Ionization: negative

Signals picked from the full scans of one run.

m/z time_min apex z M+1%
325.184 16.34 2.3e1 - -
183.855 16.34 9.8e0 - -
172.871 16.34 9.1e0 - -
293.176 16.35 2.0e1 - -
494.103 16.35 7.1e0 - -
759.628 16.35 1.2e1 - -
686.494 16.35 9.9e0 - -
574.440 16.36 2.8e1 - -
606.285 16.36 1.7e1 - -
805.191 16.36 8.1e0 - -
162.840 16.37 2.0e1 - -
789.207 16.38 8.1e0 - -
719.554 16.38 4.7e0 - -
195.815 16.39 2.2e1 - -
160.842 16.39 1.6e1 - -
479.357 16.39 1.2e1 - -
1001.273 16.39 8.1e0 - -
947.165 16.39 5.1e0 - -
685.508 16.40 3.2e1 - -
902.665 16.40 2.2e1 - -
425.360 16.41 2.0e1 - -
407.269 16.41 1.6e1 - -
235.824 16.41 1.1e1 - -
653.500 16.41 5.1e0 - -
954.549 16.41 1.5e1 - -
118.899 16.44 9.1e0 - -
657.465 16.44 8.1e0 - -
184.863 16.45 3.2e1 - -
218.828 16.45 2.4e1 - -
668.555 16.45 9.8e0 - -
198.858 16.46 1.7e1 - -
118.929 16.46 1.2e1 - -
219.834 16.46 1.2e1 - -
123.909 16.46 7.9e0 - -
757.424 16.46 3.1e1 - -
451.331 16.46 3.0e1 - -
160.846 16.46 1.8e1 - -
299.260 16.46 8.9e0 - -
339.206 16.47 1.2e1 - -
468.321 16.47 7.1e0 - -
293.183 16.49 2.8e1 - -
199.807 16.49 1.4e1 - -
272.778 16.49 6.1e0 - -
263.166 16.50 2.5e1 - -
169.875 16.50 1.4e1 - -
1002.285 16.50 1.1e1 - -
164.833 16.50 8.1e0 - -
806.631 16.51 2.4e1 - -
223.847 16.51 4.1e0 - -
925.241 16.52 3.2e1 - -
195.813 16.52 1.7e1 - -
574.433 16.52 1.3e1 - -
1001.261 16.52 1.1e1 - -
655.521 16.52 9.7e0 - -
406.280 16.52 2.9e1 - -
681.531 16.52 2.2e1 - -
614.456 16.52 2.1e1 - -
125.927 16.53 2.3e1 - -
467.323 16.53 2.0e1 - -
162.843 16.53 1.9e1 - -
308.754 16.53 9.1e0 - -
120.996 16.54 1.9e1 - -
695.551 16.55 1.6e1 - -
219.825 16.55 8.1e0 - -
670.458 16.56 2.4e1 - -
465.336 16.57 2.5e1 - -
509.328 16.57 1.3e1 - -
585.380 16.57 1.3e1 - -
197.855 16.57 1.2e1 - -
479.362 16.57 1.0e1 - -
132.908 16.57 7.1e0 - -
513.281 16.57 6.3e0 - -
201.858 16.58 3.1e1 - -
236.818 16.58 1.3e1 - -
486.289 16.58 7.1e0 - -
806.614 16.59 2.5e1 - -
135.893 16.59 1.3e1 - -
406.272 16.60 3.0e1 - -
759.613 16.60 2.1e1 - -
469.358 16.60 9.1e0 - -
960.614 16.60 7.1e0 - -
713.179 16.61 2.5e1 - -
1001.281 16.61 1.0e1 - -
234.817 16.62 3.2e1 - -
102.936 16.62 2.0e1 - -
182.992 16.62 1.5e1 - -
195.810 16.62 1.4e1 - -
466.340 16.63 1.5e1 - -
118.931 16.63 1.4e1 - -
293.182 16.63 2.2e1 - -
763.580 16.63 2.2e1 - -
713.483 16.64 3.2e1 - -
573.433 16.64 3.1e1 - -
202.859 16.64 1.1e1 - -
627.454 16.64 1.0e1 - -
684.518 16.65 2.8e1 - -
263.168 16.67 2.2e1 - -
132.867 16.67 7.1e0 - -
222.845 16.68 8.1e0 - -
713.191 16.68 2.2e1 - -
645.531 16.68 1.1e1 - -
236.821 16.69 2.0e1 - -
613.442 16.69 1.5e1 - -
903.677 16.69 1.4e1 - -
383.708 16.69 7.1e0 - -
684.503 16.70 2.1e1 - -
162.842 16.70 1.0e1 - -
637.163 16.71 1.1e1 - -
682.538 16.71 1.1e1 - -
195.807 16.71 9.1e0 - -
220.824 16.73 1.6e1 - -
218.829 16.74 2.3e1 - -
1001.233 16.74 1.1e1 - -
485.291 16.74 2.7e1 - -
807.640 16.74 2.5e1 - -
184.867 16.74 2.1e1 - -
183.849 16.74 5.9e0 - -
423.327 16.75 2.4e1 - -
293.175 16.76 1.9e1 - -
1133.799 16.76 7.1e0 - -
220.821 16.77 1.2e1 - -
263.168 16.78 3.3e1 - -
182.987 16.78 1.6e1 - -
264.172 16.79 1.1e1 - -
759.622 16.79 2.3e1 - -
765.622 16.79 1.2e1 - -
185.867 16.79 7.1e0 - -
325.186 16.80 2.1e1 - -
1001.251 16.80 1.2e1 - -
114.932 16.80 1.1e1 - -
763.572 16.81 2.1e1 - -
407.278 16.81 1.7e1 - -
797.614 16.81 9.1e0 - -
760.619 16.82 1.4e1 - -
235.826 16.82 9.1e0 - -
611.428 16.82 8.1e0 - -
339.204 16.83 1.5e1 - -
572.435 16.84 3.0e1 - -
466.338 16.84 1.5e1 - -
118.900 16.84 1.4e1 - -
132.870 16.84 1.1e1 - -
160.840 16.84 9.1e0 - -
642.470 16.84 7.1e0 - -
135.896 16.85 2.1e1 - -
925.240 16.85 2.6e1 - -
881.120 16.85 7.1e0 - -
901.665 16.86 3.0e1 - -
723.569 16.86 1.1e1 - -
197.861 16.87 8.7e0 - -
195.815 16.88 9.1e0 - -
184.865 16.89 2.5e1 - -
585.382 16.89 1.2e1 - -
737.571 16.89 7.1e0 - -
700.537 16.89 7.1e0 - -
495.314 16.90 2.2e1 - -
339.199 16.90 1.1e1 - -
667.541 16.90 1.1e1 - -
764.596 16.90 1.4e1 - -
482.340 16.90 1.1e1 - -
807.634 16.92 2.7e1 - -
114.933 16.92 1.2e1 - -
696.563 16.92 8.1e0 - -
629.440 16.92 6.1e0 - -
263.162 16.93 2.8e1 - -
201.861 16.93 2.1e1 - -
829.620 16.93 7.1e0 - -
439.370 16.95 1.2e1 - -
709.541 16.95 1.2e1 - -
132.904 16.95 1.5e1 - -
599.382 16.96 1.6e1 - -
543.410 16.96 5.1e0 - -
697.497 16.97 2.7e1 - -
178.844 16.97 1.1e1 - -
120.896 17.00 1.2e1 - -
618.961 17.00 5.1e0 - -
325.190 17.01 2.0e1 - -
713.502 17.01 2.2e1 - -
195.814 17.01 2.1e1 - -
572.431 17.02 2.8e1 - -
176.846 17.02 1.1e1 - -
659.138 17.02 4.1e0 - -
807.615 17.03 3.0e1 - -
713.177 17.03 2.4e1 - -
669.513 17.03 2.1e1 - -
925.220 17.04 3.0e1 - -
125.927 17.04 1.8e1 - -
132.866 17.04 1.5e1 - -
625.464 17.04 8.9e0 - -
927.256 17.04 7.1e0 - -
791.213 17.04 6.1e0 - -
184.868 17.05 2.8e1 - -
406.268 17.05 2.7e1 - -
202.862 17.05 1.3e1 - -
120.896 17.05 1.2e1 - -
1002.273 17.05 1.0e1 - -
238.834 17.05 1.0e1 - -
633.229 17.05 9.1e0 - -
118.932 17.05 9.1e0 - -
468.337 17.06 2.5e1 - -
667.509 17.06 2.4e1 - -
137.896 17.06 1.4e1 - -
219.826 17.06 1.9e1 - -
150.891 17.06 1.1e1 - -
821.499 17.06 5.1e0 - -
691.533 17.07 2.8e1 - -
759.623 17.07 2.6e1 - -
695.542 17.07 2.0e1 - -
263.167 17.07 2.0e1 - -
235.821 17.07 1.8e1 - -
145.928 17.07 1.5e1 - -
485.293 17.08 3.2e1 - -
132.991 17.08 1.0e1 - -
202.858 17.08 9.2e0 - -
236.813 17.09 2.2e1 - -
714.173 17.09 1.5e1 - -
654.485 17.09 1.2e1 - -
808.625 17.09 1.2e1 - -
982.613 17.09 9.1e0 - -
692.540 17.10 1.1e1 - -
197.858 17.10 1.1e1 - -
763.562 17.11 2.5e1 - -
653.508 17.11 2.3e1 - -
1120.838 17.12 9.1e0 - -
684.504 17.12 1.8e1 - -
628.479 17.12 8.1e0 - -
118.900 17.13 2.6e1 - -
312.833 17.13 1.1e1 - -
263.162 17.14 2.4e1 - -
237.814 17.14 9.1e0 - -
695.550 17.15 2.1e1 - -
571.377 17.15 2.0e1 - -
264.165 17.15 1.0e1 - -
586.386 17.15 7.1e0 - -
685.517 17.16 1.1e1 - -
277.144 17.16 9.1e0 - -
759.615 17.17 3.0e1 - -
599.403 17.17 2.1e1 - -
571.392 17.17 1.8e1 - -
132.927 17.17 9.1e0 - -
931.680 17.17 6.5e0 - -
222.845 17.17 2.1e1 - -
184.868 17.17 1.9e1 - -
325.182 17.17 1.7e1 - -
118.930 17.17 7.8e0 - -
491.375 17.17 6.7e0 - -
216.853 17.18 1.2e1 - -
197.817 17.18 1.1e1 - -
120.901 17.19 1.1e1 - -
627.457 17.20 1.0e1 - -
763.586 17.21 2.6e1 1 54
235.820 17.21 2.2e1 - -
637.159 17.21 1.3e1 - -
236.818 17.22 2.6e1 - -
585.383 17.23 1.6e1 - -
137.891 17.23 1.5e1 - -
1001.255 17.23 1.4e1 - -
395.261 17.23 1.1e1 - -
162.835 17.23 1.1e1 - -
681.511 17.23 2.5e1 - -
572.427 17.23 2.3e1 - -
132.869 17.23 1.0e1 - -
102.934 17.24 1.4e1 - -
145.921 17.24 8.1e0 - -
220.823 17.25 2.0e1 - -
195.813 17.25 1.0e1 - -
1002.269 17.25 7.1e0 - -
691.530 17.26 3.1e1 - -
713.178 17.26 2.4e1 - -
132.993 17.26 9.1e0 - -
701.495 17.27 1.4e1 - -
137.898 17.27 1.4e1 - -
625.478 17.27 1.1e1 - -
132.906 17.28 1.9e1 - -
216.842 17.28 1.3e1 - -
368.976 17.28 8.1e0 - -
715.193 17.28 7.1e0 - -
201.859 17.28 3.2e1 - -
571.397 17.28 1.3e1 - -
919.642 17.28 7.3e0 - -
684.496 17.29 2.0e1 - -
339.205 17.29 1.6e1 - -
438.353 17.29 1.0e1 - -
528.451 17.29 7.1e0 - -
925.238 17.30 3.1e1 - -
182.987 17.30 1.5e1 - -
150.889 17.30 1.3e1 - -
759.607 17.31 3.0e1 - -
668.514 17.31 7.1e0 - -
118.900 17.32 2.5e1 - -
495.325 17.32 2.1e1 - -
637.131 17.32 1.3e1 - -
198.867 17.34 1.6e1 - -
627.453 17.34 1.0e1 - -
114.930 17.34 7.6e0 - -
823.576 17.34 1.7e1 - -
682.519 17.34 1.4e1 - -
979.743 17.34 5.1e0 - -
763.573 17.35 1.9e1 - -
407.275 17.35 1.9e1 - -
182.992 17.35 1.6e1 - -
102.936 17.35 1.2e1 - -
577.440 17.35 1.2e1 - -
760.612 17.36 2.2e1 - -
599.361 17.36 1.4e1 - -
796.593 17.36 1.4e1 - -
721.514 17.36 1.3e1 - -
901.662 17.36 1.0e1 - -
325.189 17.38 2.2e1 - -
197.815 17.38 2.1e1 - -
150.897 17.38 1.6e1 - -
486.286 17.38 1.1e1 - -
184.865 17.39 2.0e1 - -
137.894 17.39 1.6e1 - -
102.930 17.39 1.2e1 - -
765.598 17.39 1.2e1 - -
132.900 17.39 2.2e1 - -
913.689 17.39 5.1e0 - -
902.669 17.40 8.1e0 - -
118.898 17.41 2.4e1 - -
713.521 17.41 1.8e1 - -
152.893 17.41 7.1e0 - -
232.826 17.41 6.1e0 - -
406.272 17.42 3.2e1 - -
691.544 17.42 2.3e1 - -
120.898 17.42 1.6e1 - -
637.154 17.42 1.1e1 - -
197.856 17.42 1.1e1 - -
753.549 17.42 8.1e0 - -
962.615 17.42 6.8e0 - -
683.493 17.43 3.3e1 - -
485.285 17.43 2.8e1 - -
480.336 17.43 1.8e1 - -
505.335 17.43 1.5e1 - -
468.326 17.44 2.2e1 - -
795.591 17.44 1.7e1 - -
201.857 17.45 3.2e1 - -
198.859 17.45 1.6e1 - -
425.098 17.45 7.1e0 - -
182.987 17.45 1.5e1 - -
761.590 17.45 1.3e1 - -
1002.261 17.45 7.1e0 - -
178.848 17.45 7.1e0 - -
407.265 17.46 1.9e1 - -
184.859 17.46 1.7e1 - -
349.236 17.48 1.3e1 - -
118.899 17.49 3.2e1 - -
572.426 17.49 1.7e1 - -
195.811 17.49 1.3e1 - -
312.831 17.49 6.5e0 - -
917.668 17.50 2.5e1 - -
752.618 17.50 4.1e0 - -
916.653 17.50 2.1e1 - -
125.931 17.50 1.3e1 - -
219.824 17.50 8.7e0 - -
145.925 17.51 9.1e0 - -
653.495 17.52 1.9e1 - -
220.824 17.52 1.6e1 - -
885.673 17.52 1.5e1 - -
639.467 17.52 1.1e1 - -
698.520 17.54 1.5e1 - -
926.240 17.54 1.5e1 - -
888.645 17.54 8.6e0 - -
915.657 17.55 3.1e1 - -
808.622 17.55 1.5e1 - -
681.534 17.55 1.5e1 - -
265.146 17.56 1.3e1 - -
796.568 17.56 1.1e1 - -
150.886 17.56 9.1e0 - -
452.345 17.56 2.5e1 - -
473.260 17.56 1.3e1 - -
466.347 17.57 2.5e1 - -
312.836 17.57 1.0e1 - -
467.315 17.58 3.1e1 - -
711.525 17.58 1.2e1 - -
780.601 17.58 4.1e0 - -
102.932 17.59 1.8e1 - -
779.495 17.59 6.1e0 - -
683.492 17.60 2.3e1 - -
807.638 17.61 2.5e1 - -
198.831 17.61 1.8e1 - -
765.628 17.61 1.0e1 - -
212.841 17.61 3.2e1 - -
759.615 17.61 2.7e1 - -
310.736 17.61 1.3e1 - -
205.868 17.62 2.1e1 - -
139.948 17.62 8.1e0 - -
473.255 17.63 1.9e1 - -
339.205 17.63 1.8e1 - -
127.900 17.63 1.5e1 - -
141.922 17.64 1.6e1 - -
916.636 17.64 1.5e1 - -
102.956 17.64 9.6e0 - -
530.426 17.65 2.0e1 - -
764.569 17.67 1.6e1 - -
325.179 17.67 1.4e1 - -
773.530 17.67 8.1e0 - -
779.633 17.67 7.1e0 - -
176.843 17.67 7.0e0 - -
947.193 17.68 7.1e0 - -
759.622 17.69 2.7e1 - -
